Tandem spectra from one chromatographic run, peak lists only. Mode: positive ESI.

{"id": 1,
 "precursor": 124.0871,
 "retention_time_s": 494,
 "peaks": {"123.0919": 801, "123.8585": 106, "124.0865": 999, "124.1307": 101}}

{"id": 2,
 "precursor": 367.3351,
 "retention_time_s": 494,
 "peaks": {"81.0672": 145, "93.0711": 158, "97.1011": 224, "117.0690": 155, "119.0866": 153, "146.1045": 142, "157.1028": 313, "159.1145": 249, "161.1350": 142, "176.8352": 153, "184.0772": 188, "202.1675": 173, "251.9249": 153, "367.3370": 999}}

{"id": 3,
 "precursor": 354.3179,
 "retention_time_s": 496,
 "peaks": {"90.9753": 636, "99.0600": 571, "147.1179": 494, "161.1022": 725, "182.9999": 702, "209.1979": 549, "216.0007": 625, "257.1868": 362, "286.8448": 340, "313.2938": 560, "330.8832": 681, "331.3076": 999, "331.3607": 373, "354.3180": 779}}

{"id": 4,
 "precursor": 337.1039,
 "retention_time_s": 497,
 "peaks": {"259.1734": 40, "266.8690": 225, "276.8758": 232, "277.1802": 179, "304.3109": 318, "308.8987": 404, "310.3714": 106, "316.6579": 483, "335.1637": 218, "337.1036": 999}}

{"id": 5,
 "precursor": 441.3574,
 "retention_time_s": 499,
 "peaks": {"131.0895": 85, "139.0691": 97, "139.1089": 94, "157.0978": 106, "159.1201": 105, "205.1947": 94, "316.2586": 82, "349.2629": 82, "359.2453": 99, "376.0116": 91, "379.1328": 100, "387.1094": 87, "417.3370": 94, "441.3562": 999}}

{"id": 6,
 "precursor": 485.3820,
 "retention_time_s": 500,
 "peaks": {"81.0679": 549, "101.0925": 404, "116.0903": 423, "140.0790": 344, "152.0706": 344, "214.1495": 351, "217.1959": 417, "320.1629": 337, "321.1027": 377, "351.3353": 351, "356.2411": 536, "440.8275": 370, "483.3387": 615, "485.3856": 999}}

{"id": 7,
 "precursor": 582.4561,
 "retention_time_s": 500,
 "peaks": {"133.0855": 522, "147.1179": 321, "182.1002": 326, "184.1420": 321, "184.8873": 281, "188.1152": 346, "257.1581": 578, "410.3207": 301, "421.3591": 281, "425.3430": 301, "438.2560": 367, "448.7556": 331, "565.4816": 296, "582.4563": 999}}

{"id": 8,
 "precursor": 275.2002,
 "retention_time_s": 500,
 "peaks": {"181.0795": 327, "215.1841": 999, "216.1819": 409, "217.1915": 654, "221.8985": 527, "257.0721": 291, "259.1448": 354, "273.1573": 291, "275.2031": 481}}

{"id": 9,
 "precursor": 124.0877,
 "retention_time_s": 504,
 "peaks": {"88.2859": 109, "124.0878": 999}}

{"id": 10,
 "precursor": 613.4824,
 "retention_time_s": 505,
 "peaks": {"89.0648": 116, "111.0443": 109, "159.1202": 121, "168.0464": 109, "179.1055": 120, "254.1419": 130, "279.2033": 111, "285.1439": 118, "294.8323": 107, "358.1575": 109, "397.3737": 150, "579.3395": 120, "610.2152": 105, "613.4832": 999}}

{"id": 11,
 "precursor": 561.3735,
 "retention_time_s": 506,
 "peaks": {"97.0640": 119, "231.1011": 189, "263.1510": 105, "305.1315": 101, "313.2891": 119, "339.2895": 100, "350.6987": 164, "378.8273": 101, "387.1880": 111, "429.3378": 144, "464.1901": 107, "517.4977": 105, "558.4490": 129, "561.3775": 999}}

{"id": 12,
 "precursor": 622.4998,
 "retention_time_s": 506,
 "peaks": {"111.0778": 741, "127.0717": 640, "147.1156": 651, "169.0866": 774, "183.0996": 999, "183.1238": 719, "184.0720": 663, "185.0821": 674, "226.0519": 606, "249.1467": 853, "261.0751": 752, "270.2347": 842, "279.2166": 640, "620.4424": 774}}

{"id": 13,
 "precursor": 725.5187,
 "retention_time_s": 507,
 "peaks": {"89.0610": 419, "102.0663": 439, "117.0906": 607, "133.0864": 938, "141.1682": 425, "177.1115": 736, "233.0817": 486, "338.2101": 547, "359.2305": 533, "387.2495": 770, "453.2425": 425, "722.4842": 493, "723.4995": 526, "725.5242": 999}}

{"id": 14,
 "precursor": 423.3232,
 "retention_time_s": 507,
 "peaks": {"95.0862": 236, "97.0620": 240, "109.0299": 221, "123.1185": 205, "133.1071": 275, "166.0858": 201, "173.1432": 205, "208.9107": 283, "231.2129": 232, "235.2202": 232, "251.9819": 213, "341.2770": 244, "353.3655": 252, "423.3268": 999}}

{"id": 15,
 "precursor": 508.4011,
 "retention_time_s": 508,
 "peaks": {"81.0697": 351, "99.0443": 659, "99.0779": 399, "107.0832": 505, "109.0618": 330, "143.1069": 563, "147.1180": 351, "161.0998": 345, "205.1948": 313, "359.0270": 319, "463.3509": 335, "491.1379": 430, "506.3532": 345, "508.3968": 999}}

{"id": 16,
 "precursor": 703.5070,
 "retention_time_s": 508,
 "peaks": {"124.0821": 698, "175.0896": 999, "184.0689": 508, "262.1779": 594, "286.0980": 560, "355.7911": 663, "401.2220": 568, "487.1896": 525, "494.6599": 508, "516.3451": 542, "590.5466": 534, "665.4338": 577, "700.4990": 620, "703.5023": 646}}

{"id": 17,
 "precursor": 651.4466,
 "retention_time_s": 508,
 "peaks": {"133.0910": 190, "143.1069": 176, "210.1233": 271, "211.1008": 199, "217.1916": 173, "262.2552": 170, "311.2967": 268, "358.2251": 187, "368.2806": 199, "395.2066": 273, "648.4453": 230, "649.4286": 300, "649.4989": 259, "651.4506": 999}}

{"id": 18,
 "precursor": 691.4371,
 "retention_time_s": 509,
 "peaks": {"171.1008": 141, "209.0766": 152, "211.0911": 144, "227.1270": 360, "228.1295": 167, "397.2195": 184, "415.2357": 249, "435.2082": 139, "484.3684": 224, "505.3487": 183, "689.4532": 152, "689.4746": 172, "689.4934": 145, "691.4410": 999}}

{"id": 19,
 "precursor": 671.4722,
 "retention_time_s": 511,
 "peaks": {"125.0963": 218, "189.1099": 224, "227.1263": 840, "245.1363": 224, "397.2229": 999, "398.2196": 243, "415.2291": 556, "415.2885": 169, "483.3685": 669, "484.3864": 371, "653.4595": 578, "654.4595": 445, "668.5080": 205, "669.4997": 193}}

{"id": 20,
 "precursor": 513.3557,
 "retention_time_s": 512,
 "peaks": {"115.1134": 229, "123.1140": 243, "189.1664": 218, "197.0384": 208, "207.1013": 236, "221.1380": 236, "231.2006": 208, "233.1908": 225, "243.1706": 208, "297.2213": 373, "369.2652": 215, "403.2036": 264, "426.2331": 208, "513.3557": 999}}

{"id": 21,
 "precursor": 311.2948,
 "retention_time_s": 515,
 "peaks": {"94.0693": 609, "99.1195": 999, "149.1359": 682, "167.1534": 646, "191.1431": 597, "193.1271": 804, "199.1658": 682, "217.1508": 695, "241.0397": 621, "263.1576": 792, "273.2168": 707, "275.2666": 707, "293.2916": 621, "294.2888": 670}}

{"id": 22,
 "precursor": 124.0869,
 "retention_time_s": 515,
 "peaks": {"106.2046": 74, "124.0869": 999}}

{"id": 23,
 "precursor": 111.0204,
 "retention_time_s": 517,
 "peaks": {"78.9971": 650, "85.0748": 999, "86.9424": 746, "88.0041": 782, "92.9523": 421, "97.0091": 999, "98.0048": 759, "98.9572": 518, "98.9987": 301, "109.0182": 638, "111.0170": 590}}

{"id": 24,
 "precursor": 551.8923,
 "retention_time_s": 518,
 "peaks": {"97.1050": 763, "100.0876": 663, "175.1000": 690, "199.1263": 581, "210.1220": 608, "221.1424": 627, "241.1290": 590, "352.8050": 654, "380.7796": 590, "537.4897": 618, "540.9092": 999, "543.3788": 908, "549.4101": 654, "551.8915": 844}}

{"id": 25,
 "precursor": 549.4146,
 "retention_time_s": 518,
 "peaks": {"89.0599": 588, "102.0502": 776, "113.1342": 598, "140.0672": 794, "144.0740": 580, "177.1100": 588, "208.1441": 606, "276.1587": 606, "341.3524": 723, "407.2700": 803, "417.2300": 713, "496.2615": 713, "541.4064": 616, "543.3729": 999}}

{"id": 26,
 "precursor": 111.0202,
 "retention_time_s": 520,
 "peaks": {"88.0021": 458, "92.9483": 335, "93.0691": 393, "97.0098": 999, "98.0062": 419, "101.1384": 174, "105.9382": 354, "106.0160": 374, "107.0090": 477, "109.0151": 741, "111.0213": 483}}

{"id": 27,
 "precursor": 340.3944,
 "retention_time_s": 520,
 "peaks": {"121.0995": 91, "139.1088": 78, "160.8221": 73, "178.1858": 88, "191.1729": 87, "199.1850": 76, "207.2128": 78, "227.2007": 81, "237.2181": 78, "256.2628": 77, "303.3072": 115, "321.3249": 155, "338.3429": 332, "340.3940": 999}}

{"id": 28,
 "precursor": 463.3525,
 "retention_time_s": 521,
 "peaks": {"89.0608": 100, "133.0828": 151, "137.1369": 112, "194.1946": 106, "203.1805": 133, "216.1876": 110, "232.1263": 110, "253.1915": 135, "260.2370": 116, "407.2054": 114, "429.3618": 120, "431.3537": 108, "441.8376": 100, "463.3520": 999}}

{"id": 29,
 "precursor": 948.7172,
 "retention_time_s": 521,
 "peaks": {"90.0617": 228, "133.0917": 248, "273.1801": 375, "294.1017": 208, "356.0681": 208, "481.3740": 365, "489.3676": 486, "513.3492": 238, "559.4083": 275, "832.8028": 241, "854.6295": 238, "892.1273": 235, "946.6837": 382, "948.7145": 999}}

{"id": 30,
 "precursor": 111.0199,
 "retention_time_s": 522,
 "peaks": {"99.5097": 44, "100.5126": 305, "108.5185": 999, "109.0194": 206, "109.0775": 258, "109.5181": 242}}

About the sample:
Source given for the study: Homo sapiens
Acquired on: maXis
Preparation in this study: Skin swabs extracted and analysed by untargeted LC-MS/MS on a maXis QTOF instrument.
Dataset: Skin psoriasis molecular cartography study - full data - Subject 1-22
